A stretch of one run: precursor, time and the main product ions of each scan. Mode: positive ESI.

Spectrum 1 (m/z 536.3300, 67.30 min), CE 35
mz = [369.4039, 457.4045, 500.3422, 517.3733, 518.4355]
ab = [3, 3, 4, 6, 100]

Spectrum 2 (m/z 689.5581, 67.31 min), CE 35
mz = [275.0337, 316.3410, 331.2553, 371.2322, 498.4323, 511.5461, 595.0523, 601.1516, 611.9855, 615.6920, 671.2820, 672.1674]
ab = [3, 5, 9, 5, 4, 4, 5, 8, 16, 4, 100, 12]

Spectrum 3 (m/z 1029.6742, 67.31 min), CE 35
mz = [348.1556, 370.9972, 498.0626, 719.5417, 729.6248, 769.6393, 871.3676, 1011.5503]
ab = [68, 30, 69, 25, 73, 39, 100, 46]

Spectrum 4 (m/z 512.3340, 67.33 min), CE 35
mz = [183.9967, 494.3951]
ab = [91, 100]

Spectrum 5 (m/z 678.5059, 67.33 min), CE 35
mz = [450.6918, 467.2985, 468.2990, 495.4976, 498.7010, 506.3743, 513.8321, 531.4697, 537.2180, 595.9963, 609.8351, 623.2812, 632.3615, 646.5761, 648.4597, 660.7012, 661.8143]
ab = [7, 46, 22, 5, 22, 8, 21, 7, 19, 100, 9, 19, 55, 24, 30, 10, 16]

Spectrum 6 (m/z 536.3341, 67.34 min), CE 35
mz = [184.0732, 369.3013, 500.3325, 518.4362]
ab = [3, 5, 4, 100]

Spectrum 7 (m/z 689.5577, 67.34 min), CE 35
mz = [291.3477, 358.2510, 365.2242, 368.9904, 453.2320, 459.8939, 475.3091, 506.8884, 512.2512, 521.9776, 535.3557, 617.1417, 617.9987, 618.7228, 629.5531, 636.1068, 651.0754, 653.6534, 657.3821, 669.4631, 671.5538, 672.8481]
ab = [3, 3, 8, 10, 5, 13, 9, 5, 12, 3, 4, 10, 4, 10, 3, 7, 10, 16, 12, 9, 100, 6]

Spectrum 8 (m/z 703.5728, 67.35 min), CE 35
mz = [254.0558, 340.6804, 365.1049, 375.3000, 476.2151, 481.1340, 520.5953, 522.2391, 528.9420, 543.3966, 591.1439, 605.6777, 606.7012, 625.5266, 627.2846, 628.1380, 634.1490, 659.7626, 677.4421, 685.3842, 686.4426, 687.5563]
ab = [5, 4, 4, 92, 6, 3, 7, 6, 4, 6, 4, 8, 9, 7, 4, 3, 12, 6, 3, 37, 100, 31]

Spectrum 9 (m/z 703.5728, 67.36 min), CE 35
mz = [232.9828, 339.9770, 373.2802, 374.4100, 433.3924, 502.4354, 605.7335, 626.4177, 663.0708, 674.1672, 685.4877, 686.5368]
ab = [3, 4, 67, 16, 2, 2, 2, 3, 3, 3, 100, 31]

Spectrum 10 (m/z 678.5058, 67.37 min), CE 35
mz = [258.3156, 270.2201, 295.1993, 296.1193, 361.0898, 382.0132, 429.3145, 440.2392, 450.3562, 470.1854, 506.4892, 513.1190, 534.3269, 537.8709, 545.3342, 567.1935, 599.3283, 642.2806, 650.2277, 657.0062, 659.3778, 660.9112]
ab = [14, 11, 41, 16, 15, 15, 10, 47, 54, 14, 17, 24, 29, 35, 17, 28, 50, 18, 54, 44, 32, 100]

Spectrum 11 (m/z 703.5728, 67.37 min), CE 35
mz = [229.2067, 289.0706, 353.3379, 363.2371, 373.0692, 375.3411, 379.4639, 422.1172, 471.2795, 518.4901, 521.6445, 525.0331, 547.3074, 550.5464, 559.8846, 617.5765, 652.9859, 660.1568, 669.3961, 685.1660, 686.4108, 687.4372]
ab = [5, 7, 20, 3, 5, 64, 5, 4, 9, 3, 7, 9, 6, 6, 11, 6, 5, 8, 3, 16, 100, 87]

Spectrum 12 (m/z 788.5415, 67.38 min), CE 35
mz = [482.1788, 488.0591, 603.5845, 608.0480, 625.4506, 640.4531, 644.5303, 648.9916, 751.6582, 752.2635, 770.2740]
ab = [7, 3, 100, 11, 11, 3, 2, 2, 10, 50, 3]

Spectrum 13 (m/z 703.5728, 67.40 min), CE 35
mz = [373.2446, 374.1724, 530.3714, 626.5683, 667.4331, 685.5340, 686.3914, 687.0297]
ab = [24, 13, 2, 10, 2, 100, 12, 2]

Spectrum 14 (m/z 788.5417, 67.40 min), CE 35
mz = [482.1740, 595.4329, 603.6031, 608.0746, 625.4304, 626.2573, 655.5123, 664.4376, 752.2453]
ab = [5, 5, 100, 9, 13, 3, 2, 3, 72]

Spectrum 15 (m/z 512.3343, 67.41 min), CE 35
mz = [184.0009, 184.9798, 429.4871, 477.4756, 494.4033, 495.3787]
ab = [100, 13, 10, 2, 74, 74]

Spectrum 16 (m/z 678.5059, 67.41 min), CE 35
mz = [331.0782, 349.0933, 389.2230, 397.1745, 450.4787, 468.4499, 492.2684, 496.5366, 531.5464, 583.5243, 590.4276, 595.4496, 611.2435, 617.8951, 625.0100, 632.6013, 635.1585, 639.2863, 657.9644, 661.5035, 662.3195, 674.0410]
ab = [5, 7, 11, 5, 26, 24, 25, 25, 8, 9, 8, 6, 13, 32, 18, 5, 8, 39, 65, 100, 31, 10]

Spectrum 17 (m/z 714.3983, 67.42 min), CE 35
mz = [383.0847, 384.2317, 385.2975, 443.1700, 552.3831, 553.4925, 556.9361, 569.8119, 587.1677, 696.2934]
ab = [4, 5, 16, 9, 3, 3, 7, 7, 100, 6]

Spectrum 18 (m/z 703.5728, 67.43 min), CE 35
mz = [373.2896, 384.8764, 626.4562, 685.4642, 686.5297]
ab = [8, 2, 11, 100, 14]

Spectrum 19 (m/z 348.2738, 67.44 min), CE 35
mz = [138.9310, 144.9130, 172.9272, 180.1413, 209.1793, 220.2280, 240.8605, 249.1739, 255.0038, 265.3319, 269.0967, 271.1414, 275.8307, 277.0499, 295.2559, 299.2603, 307.1743, 309.3084, 317.1376, 327.2556, 329.3161, 331.2455]
ab = [20, 15, 76, 10, 11, 22, 17, 9, 8, 11, 9, 12, 10, 7, 15, 41, 56, 8, 18, 19, 70, 100]

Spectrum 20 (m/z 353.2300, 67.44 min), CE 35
mz = [136.9967, 142.1473, 157.1598, 175.1399, 195.1287, 197.1674, 222.9023, 225.1590, 231.2879, 255.3095, 265.0499, 267.1885, 279.2632, 293.3470, 294.9811, 307.2811, 309.2345, 317.3875, 325.2933, 335.1822, 335.9438, 343.8071]
ab = [3, 4, 3, 3, 21, 3, 3, 25, 2, 2, 10, 4, 10, 9, 5, 7, 4, 10, 2, 100, 13, 36]

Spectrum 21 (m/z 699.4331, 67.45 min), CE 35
mz = [333.1603, 351.3323, 369.3353]
ab = [5, 2, 100]

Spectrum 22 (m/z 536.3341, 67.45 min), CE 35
mz = [369.1556, 378.2012, 501.4885, 518.5228, 519.4072, 520.3304]
ab = [8, 3, 3, 31, 100, 2]

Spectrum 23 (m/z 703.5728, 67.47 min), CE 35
mz = [192.9228, 205.2321, 355.4390, 364.3635, 373.1782, 385.0137, 444.3546, 538.6627, 545.1169, 546.7341, 563.4308, 626.4761, 643.3658, 651.7410, 653.6430, 654.5567, 655.6717, 679.4214, 685.5158]
ab = [8, 3, 5, 5, 3, 3, 3, 9, 2, 4, 11, 12, 2, 2, 17, 18, 9, 3, 100]

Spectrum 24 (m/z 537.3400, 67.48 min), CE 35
mz = [183.9425, 369.3105, 370.3433, 378.2993, 500.4263, 501.4887, 518.4971, 519.5063]
ab = [2, 7, 3, 4, 2, 3, 40, 100]

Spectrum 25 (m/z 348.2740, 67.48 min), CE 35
mz = [155.0180, 161.1849, 172.9013, 245.1848, 246.9629, 249.0757, 251.1797, 252.1229, 275.7867, 278.0490, 280.7486, 297.1536, 299.0638, 303.0493, 311.3725, 312.3441, 313.1516, 317.3195, 320.1974, 330.1796, 331.0966, 339.2333]
ab = [13, 11, 58, 14, 10, 9, 8, 10, 8, 10, 9, 19, 74, 32, 11, 32, 26, 24, 20, 100, 24, 15]

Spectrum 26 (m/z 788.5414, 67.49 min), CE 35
mz = [482.3521, 566.3516, 603.5518, 608.2119, 625.4187, 708.6166, 752.1127, 770.1159, 771.4232]
ab = [4, 3, 100, 4, 4, 2, 18, 3, 2]

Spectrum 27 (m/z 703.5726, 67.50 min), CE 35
mz = [255.0668, 286.1915, 334.7371, 364.2888, 367.4054, 373.0933, 577.6537, 626.4483, 680.7611, 685.5468]
ab = [4, 5, 3, 7, 5, 3, 3, 7, 3, 100]

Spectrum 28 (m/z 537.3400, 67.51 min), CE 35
mz = [369.4380, 501.2390, 518.6154, 519.3895]
ab = [2, 3, 13, 100]

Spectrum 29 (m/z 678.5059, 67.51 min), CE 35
mz = [239.0248, 302.1660, 312.7856, 319.3172, 349.3611, 369.3462, 400.9927, 407.3008, 409.2112, 422.5042, 461.2905, 483.0524, 510.8365, 516.9863, 562.5850, 620.4437, 625.0390, 633.4344, 635.2443, 643.4841, 661.0067, 661.6268]
ab = [21, 30, 26, 37, 18, 31, 31, 38, 28, 50, 34, 23, 54, 52, 100, 96, 20, 36, 25, 35, 69, 45]

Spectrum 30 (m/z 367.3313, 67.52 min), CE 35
mz = [332.4301, 350.3655]
ab = [3, 100]

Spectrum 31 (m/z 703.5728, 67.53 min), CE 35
mz = [339.3015, 364.2915, 365.1140, 385.1519, 386.3765, 558.1874, 562.8214, 573.5425, 626.3280, 658.6245, 674.2069, 683.3486, 685.5554]
ab = [3, 8, 3, 10, 3, 2, 3, 2, 6, 5, 2, 3, 100]

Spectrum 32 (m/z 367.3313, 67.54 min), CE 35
mz = [332.2502, 350.3407]
ab = [2, 100]

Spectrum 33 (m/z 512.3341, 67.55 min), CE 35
mz = [184.0199, 185.1040, 429.4727, 459.4257, 473.8036, 477.2380, 494.4577, 495.4553]
ab = [88, 21, 15, 3, 2, 5, 37, 100]

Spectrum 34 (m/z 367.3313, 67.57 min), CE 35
mz = [350.3169]
ab = [100]

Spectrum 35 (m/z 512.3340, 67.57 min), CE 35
mz = [184.0291, 185.0414, 429.5021, 477.2655, 494.4894, 495.5160]
ab = [100, 21, 9, 7, 49, 93]

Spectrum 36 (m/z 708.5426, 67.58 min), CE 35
mz = [279.9368, 318.2857, 320.6709, 355.4342, 388.2567, 394.4165, 579.2239, 649.2904, 661.6233, 680.6434, 687.3053, 690.5266, 697.7265]
ab = [3, 100, 3, 2, 2, 6, 2, 3, 7, 4, 8, 5, 5]

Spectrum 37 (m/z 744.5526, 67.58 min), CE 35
mz = [277.2383, 496.3366, 498.3872, 602.9590, 603.5941, 666.4641, 700.6910, 727.4020]
ab = [3, 2, 4, 5, 100, 2, 2, 3]

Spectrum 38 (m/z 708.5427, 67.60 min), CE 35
mz = [232.0148, 282.2837, 318.3941, 373.1588, 384.1691, 387.9344, 515.4908, 517.6641, 525.6738, 532.0304, 550.5712, 595.0566, 619.8936, 623.3482, 644.4038, 664.3754, 665.5828, 672.5389, 690.1694]
ab = [3, 4, 100, 5, 2, 5, 3, 3, 5, 2, 5, 5, 7, 3, 2, 3, 4, 3, 39]

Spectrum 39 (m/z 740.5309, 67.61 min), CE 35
mz = [251.9709, 300.2418, 317.8809, 413.2528, 450.2252, 469.4261, 484.0238, 515.2184, 551.2561, 567.1719, 569.8090, 578.5736, 583.4075, 592.0947, 593.3674, 599.6881, 654.8439, 658.1822, 680.9030, 697.4648, 704.0854, 721.3586]
ab = [4, 10, 19, 6, 14, 4, 4, 10, 7, 15, 4, 13, 7, 3, 11, 100, 4, 12, 7, 12, 37, 8]

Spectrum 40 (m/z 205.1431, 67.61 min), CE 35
mz = [108.9665, 117.0481, 126.0293, 127.0197, 133.0746, 135.0310, 139.0857, 143.9429, 145.0321, 145.8929, 147.1739, 149.0372, 151.0256, 159.1850, 161.9915, 162.8592, 168.9982, 177.0457, 183.9596, 186.8652, 188.1983, 189.9317]
ab = [14, 4, 4, 12, 3, 11, 12, 8, 100, 4, 4, 26, 16, 7, 3, 45, 32, 58, 7, 49, 7, 4]

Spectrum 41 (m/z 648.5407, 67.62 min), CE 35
mz = [183.9943, 284.2122, 298.1987, 313.2496, 314.3109, 318.3302, 392.2682, 406.1060, 440.9629, 503.4346, 507.7608, 522.3581, 563.7445, 592.2797, 603.4372, 611.7198, 616.0110, 617.6915, 620.9477, 630.4598, 637.6512, 639.5912]
ab = [39, 12, 8, 6, 13, 100, 5, 12, 14, 23, 9, 11, 7, 18, 6, 8, 12, 8, 14, 14, 6, 12]

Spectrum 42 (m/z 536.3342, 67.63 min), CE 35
mz = [183.9683, 502.3811, 518.6001, 519.5125, 520.4911]
ab = [75, 3, 3, 22, 100]

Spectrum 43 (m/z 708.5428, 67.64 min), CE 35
mz = [264.0521, 265.2212, 282.2433, 318.2411, 319.1083, 320.2831, 323.2339, 391.1570, 413.3678, 574.2870, 577.3552, 616.7115, 617.6320, 626.3725, 640.8536, 672.5998, 678.7479, 689.4084, 690.6362]
ab = [8, 3, 3, 100, 4, 7, 2, 5, 4, 3, 13, 2, 3, 3, 2, 5, 6, 3, 8]

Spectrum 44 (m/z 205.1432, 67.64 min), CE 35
mz = [86.9236, 144.8818, 169.0390, 176.9651, 187.0999]
ab = [100, 12, 3, 8, 7]

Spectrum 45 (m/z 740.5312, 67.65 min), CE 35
mz = [318.3185, 335.1654, 379.1754, 404.0474, 422.3606, 469.4243, 500.1910, 599.7280, 652.8071, 666.5502, 677.4420, 679.1202, 681.4360, 704.4947, 722.7488]
ab = [100, 9, 5, 20, 19, 19, 20, 22, 3, 10, 7, 27, 12, 7, 6]

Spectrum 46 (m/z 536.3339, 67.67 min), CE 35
mz = [500.3625, 518.3344]
ab = [3, 100]

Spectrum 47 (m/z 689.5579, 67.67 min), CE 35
mz = [348.0421, 389.9872, 428.0876, 441.4730, 522.2166, 527.9365, 563.4885, 578.7109, 592.4607, 612.5510, 616.8267, 646.2416, 654.0367, 655.3043, 657.9964, 661.4913, 665.0336, 669.1248, 670.9683, 671.5691, 674.1511, 679.8646]
ab = [6, 8, 11, 5, 10, 21, 6, 13, 8, 22, 9, 11, 49, 6, 6, 22, 18, 6, 20, 100, 36, 20]

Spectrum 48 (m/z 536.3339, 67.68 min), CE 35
mz = [184.0751, 519.3995, 520.4905]
ab = [72, 28, 100]

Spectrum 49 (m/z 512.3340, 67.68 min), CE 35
mz = [184.0664, 255.9883, 494.3924]
ab = [100, 3, 78]

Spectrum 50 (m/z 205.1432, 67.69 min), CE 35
mz = [86.8905, 145.0010, 149.0179, 177.0720]
ab = [100, 12, 2, 3]

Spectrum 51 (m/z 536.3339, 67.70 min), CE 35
mz = [500.5420, 518.3721]
ab = [3, 100]

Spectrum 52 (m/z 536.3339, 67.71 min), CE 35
mz = [184.0566, 519.4080, 520.4592]
ab = [69, 21, 100]

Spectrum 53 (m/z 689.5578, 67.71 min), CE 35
mz = [298.2930, 300.6708, 307.2258, 320.0068, 371.2615, 372.3580, 389.2957, 427.1926, 440.9867, 489.5474, 511.1860, 520.0157, 530.7430, 558.8186, 602.5895, 628.8416, 639.9539, 641.7696, 643.4766, 666.3873, 671.4180, 672.1373]
ab = [8, 2, 3, 14, 12, 13, 4, 6, 6, 3, 3, 5, 18, 8, 35, 6, 6, 11, 2, 5, 100, 3]

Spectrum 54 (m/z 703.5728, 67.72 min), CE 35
mz = [318.3275, 319.0862, 388.2932, 389.4559, 441.3389, 463.4514, 521.1514, 522.5911, 527.7267, 539.5742, 585.3171, 617.9915, 622.9092, 646.2592, 656.2518, 686.4532, 687.5758]
ab = [14, 3, 3, 4, 5, 3, 5, 2, 2, 11, 2, 3, 16, 3, 22, 100, 42]

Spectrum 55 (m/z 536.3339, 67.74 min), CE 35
mz = [500.4481, 518.3990]
ab = [2, 100]

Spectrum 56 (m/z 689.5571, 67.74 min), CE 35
mz = [298.8297, 318.3666, 347.0784, 353.1312, 354.9788, 369.1292, 371.0388, 372.3195, 389.2905, 437.1254, 439.2841, 485.4101, 530.4904, 566.6611, 612.5422, 623.2935, 624.3884, 643.5534, 653.3543, 659.8080, 670.8146, 671.5272]
ab = [9, 15, 8, 8, 6, 22, 54, 23, 22, 8, 8, 16, 23, 14, 8, 6, 9, 7, 22, 8, 25, 100]

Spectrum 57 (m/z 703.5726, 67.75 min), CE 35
mz = [219.1936, 242.1509, 318.0076, 318.9215, 341.7682, 352.4280, 388.0455, 416.9705, 449.9057, 523.4901, 527.1874, 541.5976, 564.3976, 613.3701, 627.3156, 628.6649, 632.9377, 650.9046, 659.1479, 675.5743, 686.5463, 687.4324]
ab = [8, 8, 18, 14, 11, 7, 6, 5, 12, 9, 10, 7, 14, 3, 14, 2, 19, 14, 11, 47, 100, 57]

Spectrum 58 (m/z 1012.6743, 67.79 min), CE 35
mz = [318.1921, 804.5287, 846.1639, 923.2532, 994.4741]
ab = [100, 19, 25, 18, 33]

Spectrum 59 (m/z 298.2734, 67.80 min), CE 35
mz = [245.2244, 263.1651, 280.2274]
ab = [3, 3, 100]

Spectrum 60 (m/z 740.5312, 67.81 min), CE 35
mz = [308.9837, 436.4421, 459.9274, 498.3436, 581.7392, 599.4633, 611.5572, 669.3143, 672.4525, 681.3230, 696.2217, 704.3221, 710.7316, 713.5416, 722.1754, 723.6242]
ab = [36, 66, 97, 88, 28, 82, 60, 44, 75, 18, 72, 17, 20, 36, 100, 67]

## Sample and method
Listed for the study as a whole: food metagenome, blank sample
Instrument: LTQ-FT (Thermo Fisher Scientific)
This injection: food: Bread; organism: food metagenome
Data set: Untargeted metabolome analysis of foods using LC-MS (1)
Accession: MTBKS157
